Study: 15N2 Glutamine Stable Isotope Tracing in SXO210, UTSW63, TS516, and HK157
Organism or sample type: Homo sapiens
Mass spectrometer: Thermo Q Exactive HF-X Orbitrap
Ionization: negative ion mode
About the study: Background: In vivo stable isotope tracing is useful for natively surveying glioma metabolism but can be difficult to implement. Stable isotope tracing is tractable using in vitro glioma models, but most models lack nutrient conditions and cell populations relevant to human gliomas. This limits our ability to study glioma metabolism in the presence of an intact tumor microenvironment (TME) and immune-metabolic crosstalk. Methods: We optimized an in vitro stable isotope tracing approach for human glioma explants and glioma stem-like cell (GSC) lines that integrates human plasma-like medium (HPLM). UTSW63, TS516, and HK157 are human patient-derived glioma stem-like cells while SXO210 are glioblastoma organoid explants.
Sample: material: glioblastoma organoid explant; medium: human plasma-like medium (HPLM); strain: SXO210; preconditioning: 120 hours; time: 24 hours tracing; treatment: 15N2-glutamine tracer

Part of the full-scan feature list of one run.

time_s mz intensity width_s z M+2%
758 76.970 1.7e5 6 - -
758 99.926 1.2e5 15 - -
758 176.895 1.2e5 6 - -
758 166.062 1.0e5 22 - -
758 159.066 7.4e4 36 - -
758 102.056 7.2e4 7 - -
758 138.028 5.9e4 9 - -
758 339.927 4.8e4 14 - -
758 238.108 4.8e4 20 - -
759 225.215 1.9e5 34 - -
759 123.009 7.7e4 20 - -
759 162.020 6.6e4 28 - -
761 96.960 7.7e5 5 - -
761 121.026 1.8e5 20 - -
761 86.025 7.3e4 8 - -
761 278.929 6.2e4 36 - -
761 143.915 5.2e4 23 - -
762 87.009 4.3e5 111 - -
762 126.031 9.8e4 12 - -
762 72.009 7.3e4 8 - -
764 165.057 8.8e5 6 - -
764 173.104 3.6e5 20 - -
764 121.004 3.2e5 12 - -
764 165.031 2.2e5 13 - -
764 116.905 9.4e4 14 - -
764 131.082 8.1e4 16 - -
764 282.957 5.5e4 20 - -
765 96.009 1.0e5 23 - -
766 121.005 3.7e5 21 - -
766 121.027 2.0e5 27 - -
766 116.934 8.0e4 13 - -
766 255.107 5.9e4 24 - -
766 207.051 5.4e4 19 - -
766 269.212 5.0e4 57 - -
766 238.870 4.7e4 23 - -
767 166.054 5.3e5 24 - -
767 258.921 2.1e5 111 - -
767 144.992 1.1e5 15 - -
767 163.061 1.0e5 12 - -
767 284.978 7.7e4 45 - -
767 204.913 5.7e4 17 - -
767 234.921 5.1e4 42 - -
767 150.002 4.6e4 10 - -
768 115.076 2.4e5 111 - -
768 168.027 9.6e4 34 - -
768 237.124 6.6e4 23 - -
768 352.997 6.2e4 99 - -
768 312.172 5.6e4 12 - -
768 313.052 5.1e4 33 - -
769 83.025 1.4e5 3 - -
771 165.015 9.2e5 21 - -
771 78.959 3.2e5 64 - -
771 100.004 1.0e5 42 - -
771 236.918 5.9e4 36 - -
771 184.938 5.3e4 56 - -
771 138.987 5.0e4 22 - -
771 156.944 4.6e4 26 - -
772 77.040 2.0e5 12 - -
772 165.002 1.9e5 20 - -
772 199.170 1.3e5 15 - -
772 276.931 1.1e5 30 - -
772 240.969 9.7e4 21 - -
772 240.871 9.5e4 15 - -
772 155.037 7.1e4 30 - -
772 233.154 6.5e4 42 - -
772 352.104 5.4e4 13 - -
772 434.928 5.4e4 14 - -
772 302.890 4.9e4 47 - -
772 137.035 4.7e4 6 - -
772 112.015 4.6e4 44 - -
773 165.057 7.1e5 6 - -
773 165.007 2.1e5 15 - -
773 146.025 1.9e5 122 - -
773 336.898 1.6e5 13 1 -
773 165.035 1.3e5 7 - -
773 130.051 7.2e4 43 - -
773 84.991 6.6e4 29 - -
773 257.925 6.4e4 53 - -
773 239.140 5.1e4 12 - -
773 225.062 4.9e4 19 - -
773 118.969 4.9e4 12 - -
773 318.921 4.6e4 28 - -
773 97.029 4.6e4 12 - -
774 72.993 1.6e5 50 - -
774 120.035 1.6e5 42 - -
774 105.019 1.2e5 20 - -
774 111.009 1.1e5 16 - -
774 119.032 8.9e4 9 - -
774 124.004 6.6e4 36 - -
774 101.080 4.9e4 79 - -
774 389.891 4.7e4 14 - -
776 165.024 4.5e5 38 - -
776 166.018 9.2e4 8 - -
776 119.038 6.5e4 16 - -
778 154.966 7.5e4 13 - -
779 165.036 2.2e5 6 - -
779 187.001 1.2e5 123 - -
779 171.066 9.0e4 103 - -
779 119.031 7.3e4 15 - -
779 364.026 5.5e4 5 - -
